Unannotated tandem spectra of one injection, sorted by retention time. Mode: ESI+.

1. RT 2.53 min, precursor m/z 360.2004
strong (>30%): 174.0778 360.2014
medium (5-30%): 98.0892 128.0682 163.0730 175.0853 268.1920 314.1989
weak (<5%): 82.0661 105.0351 126.0566 144.0801 146.0724 172.0548 173.0511 173.9749 174.0056 176.0819 188.0903 235.1640 250.1468 250.1711 314.0893 314.1350 316.1291 342.2067 358.1106 358.1859

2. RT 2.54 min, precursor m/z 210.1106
strong (>30%): 105.0017 105.0257 120.0784 149.0542 183.1456
medium (5-30%): 95.0882 97.0644 106.0368 111.0445 153.0631 192.1581 193.0873

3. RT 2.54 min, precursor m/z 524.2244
strong (>30%): 337.1078
medium (5-30%): 149.0614 172.0765 174.0636 184.0978 191.1213 194.0138 210.1081 240.1243 242.0666 243.1135 246.0834 249.2052 285.1441 337.0276 338.1091 339.1039 365.1336 504.1858 505.2488
weak (<5%): 247.1290 291.1256 307.1109 338.0463 339.1887 349.0771 350.1708 367.1505

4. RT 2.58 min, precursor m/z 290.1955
strong (>30%): 290.1964
medium (5-30%): 174.0775 230.1712 272.1921 288.1690
weak (<5%): 85.0999 101.0570 129.0773 130.1228 139.1172 152.0742 172.1316 173.9485 180.1390 212.0782 212.1614 214.1421 225.1922 231.1554 231.1872 243.1819 246.0689 255.1811 256.1289 257.0565 261.2070 273.1201 288.1207

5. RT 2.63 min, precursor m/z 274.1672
strong (>30%): 160.0619 228.1674 274.1672
medium (5-30%): 99.0775 104.0735 114.0541 115.0522 121.0912 130.0887 132.0654 160.0290 161.0645 162.0652 177.0897 200.1043 200.1287 214.1680 215.1213 216.1155 216.1333 222.1143 229.1690 239.1383
weak (<5%): 95.0785 159.0764 169.1190 207.0338 255.1204

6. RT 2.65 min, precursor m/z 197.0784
strong (>30%): 197.0777
weak (<5%): 92.9493 105.0624 133.0957 161.0871 179.1255

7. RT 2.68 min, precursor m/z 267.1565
strong (>30%): 267.1549
medium (5-30%): 95.0861 109.0652 121.1058 167.0712 168.0773 173.0552 181.0739 183.0689 189.0822 190.1143 192.0213 195.1071 204.0792 218.0858 227.0718 249.0654 249.1094 249.1265 250.1148 251.1127
weak (<5%): 165.1373 189.2157 199.0644 232.0897 232.1295 249.0406

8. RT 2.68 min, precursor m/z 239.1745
strong (>30%): 239.1752
medium (5-30%): 95.0564 123.1147 130.0824 163.0287 163.0717 165.1408 167.1127 180.9304 195.1010 204.0842 204.1423 205.1478 221.1330 233.0515 235.0852
weak (<5%): 128.1053 164.0722 225.0822

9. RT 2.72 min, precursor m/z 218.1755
strong (>30%): 126.1273 144.1384 168.1404 197.0106 200.1693
medium (5-30%): 95.0918 116.0428 116.0659 131.1333 137.0824 137.0994 143.0667 144.1188 157.0811 160.0396 169.0810 169.1457 173.0806 174.0683 181.1256 189.1147 201.1017 201.1598 203.1083
weak (<5%): 160.9902

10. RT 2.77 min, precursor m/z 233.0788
strong (>30%): 233.0792
medium (5-30%): 133.0930 178.0950 202.0659
weak (<5%): 136.0834 171.1078 179.0058 190.1080 205.0859 214.1164 219.0365

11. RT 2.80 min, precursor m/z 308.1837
strong (>30%): 103.0368 111.0584 121.0683 126.0986 148.1089 156.0772 178.0925 181.0906 209.1101 215.0134 215.1522 225.0154 236.0592 269.0519 269.9578 271.1096 277.0007 278.0782 281.2174 290.1659 291.1717
medium (5-30%): 144.0664 209.8703 252.0927 288.1414 289.1431 306.1022 306.2093

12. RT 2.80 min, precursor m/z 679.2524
strong (>30%): 337.1051 365.1378
medium (5-30%): 338.1033 366.1421
weak (<5%): 163.0383 233.1553 237.0868 243.0909 265.0863 283.0877 293.1205 300.1260 303.0431 311.0907 325.1559 338.0683 349.2147 351.1885 364.1588 364.9686 365.0451 366.2082 367.1974 509.2524 517.1806 590.1635 659.3024 677.0098

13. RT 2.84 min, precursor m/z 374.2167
strong (>30%): 132.0296 188.0931 374.2211
medium (5-30%): 149.0574 172.0666 184.1405 189.0875 214.1498 282.2013 314.1867 328.2094 329.2156 358.2224 372.2534
weak (<5%): 112.1136 166.1251 172.1369 181.1263 196.1341 197.0792 199.1006 214.0457 215.0877 241.1339 270.1646 329.1280 371.1697 372.1902

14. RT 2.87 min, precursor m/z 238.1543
strong (>30%): 95.0514 109.0655 112.0880 163.0849 179.0995 196.0733 197.1108 221.1663 225.0994 235.0520
medium (5-30%): 180.9491 189.1047

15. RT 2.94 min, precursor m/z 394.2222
strong (>30%): 376.2192 392.2062 394.2231
medium (5-30%): 160.0577 163.0652 167.1670 173.1399 190.0647 205.0796 213.0614 221.1037 233.0717 260.1632 263.0774 265.1557 278.1208 279.1567 305.0955 305.2454 312.1742 312.2017 313.1744 330.2027 334.2532 335.1470 350.1706 358.1350 377.2117

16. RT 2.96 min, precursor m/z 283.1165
strong (>30%): 283.1179
medium (5-30%): 93.0702 96.9597 99.0484 107.0784 121.1036 125.1333 169.1362 185.1578 192.1890 195.0972 211.0956 213.1862 218.1225 222.1643 227.1982 233.1378 238.1488 239.1274 245.1433 247.1866 247.2409 255.1071 256.1025 265.1133 265.1897 265.2194 281.0987

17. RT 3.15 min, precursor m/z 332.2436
strong (>30%): 149.0596
medium (5-30%): 93.0658 102.0583 105.0342 140.0962 145.0683 149.0364 151.0970 158.1231 160.1017 180.1454 186.0646 219.0936 221.1197 227.1723 228.1248 244.1447 252.2356 254.2122 255.2153 257.0497 262.1886 272.2220 273.1521 296.1796 312.1657 330.2048 330.2420

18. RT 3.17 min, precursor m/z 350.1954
strong (>30%): 304.1867 350.1966
medium (5-30%): 105.0329 133.1060 137.0176 156.0893 163.0483 165.1125 172.1297 191.1371 192.0460 193.1243 255.1779 268.1508 274.1778 276.1829 277.1451 286.1141 286.1625 287.1855 298.2312 304.0186 305.1904 348.1637
weak (<5%): 136.0624 149.0497 240.1885 263.0863

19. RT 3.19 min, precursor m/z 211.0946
strong (>30%): 211.0940
medium (5-30%): 107.0452 149.0584 149.0988 150.0668 153.0925 163.1178 192.0921 193.0808 193.1203 200.8350
weak (<5%): 84.1142 105.0004 149.0294 174.1043 195.0997

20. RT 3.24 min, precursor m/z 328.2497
strong (>30%): 328.2488
medium (5-30%): 225.1448 252.1921 268.2230 270.2074 271.2109 292.2350 309.2194 310.2311 326.1991
weak (<5%): 86.0738 95.0499 154.1321 167.1054 172.1335 184.1380 214.1793 228.1498 253.1973 255.0926 269.2356 273.1832 282.2164 291.2206 293.2158 310.1675 311.2372 326.2286

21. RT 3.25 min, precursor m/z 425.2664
strong (>30%): 105.0352 149.0491 149.0633 150.0618 180.9902 211.0986 212.1031 213.1127 273.0722 311.2153 425.2616
medium (5-30%): 106.0360 150.0410 151.0633 160.0759 211.0707 214.0987 217.0831 227.0925 233.0809 236.1026 293.2107 294.2065 312.2321 335.2412 336.2537 405.1911 409.2686

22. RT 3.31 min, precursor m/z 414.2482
strong (>30%): 414.2467
medium (5-30%): 89.0230 154.1188 168.0842 172.1290 180.1387 182.1077 185.1345 198.1185 198.1507 199.1463 209.1144 210.1076 228.1221 240.0799 240.1588 241.0792 253.0697 253.1091 254.1017 290.2186 368.2491 377.2351 395.2574 396.2469 412.2567
weak (<5%): 165.0963 183.1080

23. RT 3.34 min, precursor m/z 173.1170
strong (>30%): 109.0999 155.1060 173.1146
medium (5-30%): 91.0560 110.1025 133.0904 137.0955
weak (<5%): 162.0460

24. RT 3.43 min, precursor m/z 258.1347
strong (>30%): 89.0618 240.1229
medium (5-30%): 97.1003 99.0834 107.0879 119.0925 131.9817 137.1356 143.1181 144.0538 149.0501 161.0293 180.1208 181.1199 189.1168 200.1969 205.1075 221.1758 222.1288 223.1154 238.9986 239.1484 239.1735 241.1234 242.2078 246.1988 256.0960 256.1857

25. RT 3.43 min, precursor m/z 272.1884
strong (>30%): 149.0593 150.0614 199.1369 255.1248
medium (5-30%): 80.9465 100.0817 101.0556 102.0549 105.0295 109.1095 139.1125 143.1089 165.1232 167.1434 172.1283 177.0623 182.1392 184.1069 185.1037 199.0705 211.1075 230.2096 235.1575 250.1121 254.1675 255.0786 267.0658 269.0689

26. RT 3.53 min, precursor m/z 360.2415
strong (>30%): 163.0761 188.1284 189.1104 342.2266
medium (5-30%): 116.1098 121.1034 144.1330 149.0919 172.1347 173.1162 174.1512 197.1255 202.1403 229.1248 244.1591 282.2046 293.2114 313.1373 324.2167 324.2392 325.1984 325.2234 342.2766 343.2275 344.2428 358.1761 358.2379 358.2597

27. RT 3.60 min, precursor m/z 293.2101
strong (>30%): 95.0727 99.0427 101.0611 105.0714 120.0818 121.1037 122.0773 124.1105 143.1134 145.1105 153.0226 163.1152 165.0534 169.0936 175.1018 177.1285 178.1152 178.1385 188.1484 223.1287 229.1929 235.1058 248.1735 257.0906 275.1852 276.2133 290.9165 291.1594

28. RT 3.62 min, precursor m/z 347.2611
strong (>30%): 232.1499 310.1531 328.1667 347.2609
medium (5-30%): 93.0730 99.0791 125.0955 139.1152 158.1135 160.1346 164.1116 173.1203 174.1499 196.1387 202.1448 214.1429 233.1667 240.1545 246.1133 275.2017 293.2097 309.2134 311.2153 328.2390 329.1723 329.2581 345.2061 345.2547

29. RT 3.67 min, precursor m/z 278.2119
strong (>30%): 115.1158 117.0704 147.1223 155.1042 161.0184 162.1199 177.0335 191.0285 193.1510 199.9920 204.0880 206.1177 213.0697 226.1353 227.1022 234.1989 235.2080 242.1037 242.1968 245.1517 251.0585 251.0873 260.1794 260.2053 261.1605 263.1899 276.2095 276.2403

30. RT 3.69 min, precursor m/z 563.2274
strong (>30%): 337.1046
medium (5-30%): 249.1126 334.1619 337.0096 337.0446 337.1625 338.1094 339.1228 365.1413 366.1454 561.2892
weak (<5%): 84.0492 195.1016 234.1034 238.0487 251.1408 252.1463 275.0830 291.1819 335.1854 338.0661 338.1759 350.1534 358.1927 419.2215 542.1749 560.3892 561.2424

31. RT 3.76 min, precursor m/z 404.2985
strong (>30%): 213.1467 404.2990
medium (5-30%): 91.0623 93.0643 105.0721 118.0514 159.1119 163.0696 180.0843 184.1359 186.1178 201.1316 215.1311 230.1821 231.1578 243.0620 249.0844 274.1366 276.1820 279.2004 294.2089 369.2823 384.2801 385.2732 386.2777 388.2427 402.1997 402.2589

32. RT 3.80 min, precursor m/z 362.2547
strong (>30%): 163.0778 196.1315 209.1163 214.1452 228.1254 244.1524 311.2250 342.2266 360.2432 362.2562
medium (5-30%): 83.0835 142.1214 169.1192 172.1385 173.0959 173.1168 184.1332 187.1305 189.1178 203.0624 221.0921 226.1485 245.1630 246.1348 262.1741 291.1896 324.2227 360.2792

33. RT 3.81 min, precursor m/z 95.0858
strong (>30%): 95.0833
medium (5-30%): 95.0523

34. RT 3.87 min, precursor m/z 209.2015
strong (>30%): 209.2014
medium (5-30%): 105.0348 149.0614
weak (<5%): 97.0572 99.0835 101.0660 105.0750 107.0525 121.0984 133.0911 147.0809 149.0361 153.1302 162.0900 165.1278 166.1500 173.0863 173.1187 175.0699 175.1242 191.1052 192.1105 192.1343 192.1708 193.1469

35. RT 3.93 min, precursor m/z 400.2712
strong (>30%): 112.0746 172.1333 212.1657 398.2945
medium (5-30%): 90.0526 123.1135 154.1154 185.0994 189.1148 214.1468 221.1562 222.1173 255.1230 258.1641 269.1900 270.1706 282.1981 284.1703 286.1501 286.1600 307.2304 311.2257 336.2352 365.2433 380.2594 382.2392 382.2571 398.2196

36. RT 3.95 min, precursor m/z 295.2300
strong (>30%): 295.2304
medium (5-30%): 114.0813 141.1050 149.0585 151.1110 161.1127 163.1142 179.1331 196.0655 209.1108 223.1229 235.1605 249.2312 250.2362 259.2063 275.2147 276.2084 277.2129 277.2285 278.1859 278.2208 293.1488 293.1985 293.2222
weak (<5%): 134.1049 163.0887 189.1118 207.1739

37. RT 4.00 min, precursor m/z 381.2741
strong (>30%): 381.2704
medium (5-30%): 105.0280 139.1073 144.0998 157.0640 162.0843 195.1328 209.1244 210.1131 235.1008 238.1053 263.2005 264.2139 322.1416 323.0829 326.1486 335.1564 336.1657 361.2020 361.2523 362.2255 363.2348 363.2697 364.1753 365.2298 379.2105 379.2494 379.2812

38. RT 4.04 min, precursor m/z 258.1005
strong (>30%): 105.0335 163.0739 163.1405 164.0536 164.0817 165.0708 197.0173 215.0249 239.1626 240.1339
medium (5-30%): 91.0496 107.0194 108.0832 158.1110 160.9799 161.9933 175.1344 180.1318 184.0045 187.1553 191.0682 191.1104 195.1394 197.1172 240.0894 240.1572 241.1871 258.1006

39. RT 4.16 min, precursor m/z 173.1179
strong (>30%): 109.1036 155.1054 173.1201
medium (5-30%): 92.0635 93.0722 105.0509 109.0526 112.0224 113.0667 119.0793 131.0909 155.0888
weak (<5%): 92.9292 95.0799

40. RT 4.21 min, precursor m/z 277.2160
strong (>30%): 233.1322 275.0936 277.2127
medium (5-30%): 93.0634 107.0913 111.0546 117.0774 122.1003 125.0751 129.0889 135.1176 149.1053 157.0880 161.1319 163.1048 164.1548 173.0947 177.0824 177.1346 185.1283 191.0910 199.1544 203.1525 244.1741 245.0661 248.2110 259.0887 259.2096

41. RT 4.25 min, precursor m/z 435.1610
strong (>30%): 435.1632
medium (5-30%): 175.1139 176.1136 235.1316 317.1385 377.1572 433.2255 433.2448 433.3150
weak (<5%): 93.0709 99.0783 128.1270 157.0730 172.1306 175.0820 189.1154 190.1020 224.1231 227.1246 235.0340 236.1356 290.2042 295.1702 316.1742 382.2337 400.2321 409.1976 415.3156

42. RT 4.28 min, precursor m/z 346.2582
strong (>30%): 105.0348 121.0587 127.1133 144.1348 151.1197 163.0788 165.0756 173.1069 184.1728 188.1279 209.1173 211.1317 214.1471 275.2013 291.1938 293.2082 326.2244 346.2545
medium (5-30%): 154.0916 185.1368 192.1146 199.1191 247.0888 278.2129 309.2106 327.2047 344.1726 344.2353

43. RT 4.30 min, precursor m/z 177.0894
strong (>30%): 133.0622 135.0822 149.1379
medium (5-30%): 91.8714

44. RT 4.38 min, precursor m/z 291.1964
strong (>30%): 247.1996 273.1827 275.2048
medium (5-30%): 87.0463 91.0544 93.0685 95.0847 107.0534 111.0847 123.1144 139.0746 149.0968 149.1395 153.0970 159.1147 161.1027 163.1141 175.0963 179.1150 189.1146 191.1404 220.1310 223.1305 233.1571 245.1817 248.0926 272.2039 275.1666

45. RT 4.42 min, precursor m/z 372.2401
strong (>30%): 184.1344 202.1420 370.1995 370.2335 372.2370
medium (5-30%): 99.0478 99.0802 107.0875 114.0607 130.1268 144.1145 162.1026 184.1080 207.0428 213.1442 220.1496 221.1142 240.1912 266.1732 271.0461 277.1745 294.2130 312.2014 331.1900 352.2494 354.2002 354.2331 370.2791

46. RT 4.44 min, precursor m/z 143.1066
strong (>30%): 143.1102
medium (5-30%): 83.0856 98.2006 125.7825

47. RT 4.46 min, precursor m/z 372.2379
strong (>30%): 99.0829 156.1360 168.1390 202.1499 352.2530 353.2317 354.2187 370.1762 370.2289 372.2433
medium (5-30%): 88.0359 93.0429 97.1019 113.0892 149.0669 171.1065 172.1302 182.1229 190.1282 200.1346 239.0827 261.2312 299.1596 334.2596 339.2162 353.2764 354.1508 356.2418

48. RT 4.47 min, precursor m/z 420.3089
strong (>30%): 420.3091
medium (5-30%): 210.1128 384.2804 403.2883 418.2342
weak (<5%): 118.0505 126.1304 153.0423 161.0307 165.0949 177.0597 178.1595 185.0744 196.1343 197.1085 208.1371 221.0873 223.1031 232.1687 291.2105 315.2278 325.1982 386.2361 401.2192 402.2245 405.2268 418.1740 418.3022

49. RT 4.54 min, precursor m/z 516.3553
strong (>30%): 204.1648 206.1436 230.1370 293.2110 514.3224 514.3642 516.3594
medium (5-30%): 166.1210 180.1454 197.1114 202.1353 211.1355 225.1466 259.1252 284.1498 307.2365 309.2221 314.1767 331.2417 332.1950 342.2509 367.2067 370.2371 441.1902 498.2907 498.3707 500.2757 500.3372

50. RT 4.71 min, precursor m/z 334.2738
strong (>30%): 149.0618 334.2749
medium (5-30%): 97.0577 119.0797 122.1130 150.0615 151.0620 165.0549 166.0588 179.1785 189.1080 197.1604 199.1113 215.1442 217.0054 243.2028 252.2063 277.2007 279.2300 285.2034 293.1779 297.2446 314.2130 315.1914 316.2152 316.2728 317.1998 318.2134

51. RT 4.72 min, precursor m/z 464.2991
strong (>30%): 432.2779 462.3222
medium (5-30%): 168.0621 169.0795 170.0806 228.1314 260.1628 277.2047 277.2232 279.2321 293.2088 295.2227 304.2131 314.1788 349.1936 364.2170 414.2672 432.2286 433.2751 444.2667 444.3130 445.3133 462.2233 462.2561
weak (<5%): 161.1337 162.1368 292.2339 446.3411

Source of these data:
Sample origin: Homo sapiens
Instrument: maXis
Sample: method: reverse phase C18, positive ESI, maXis II; material: skin swab; extract: 80% methanol; clinical group: deceased; treatment: decomposition of donor body outdoors
Dataset: Postmortem interval prediction using metabolomics - Skin samples during decomposition
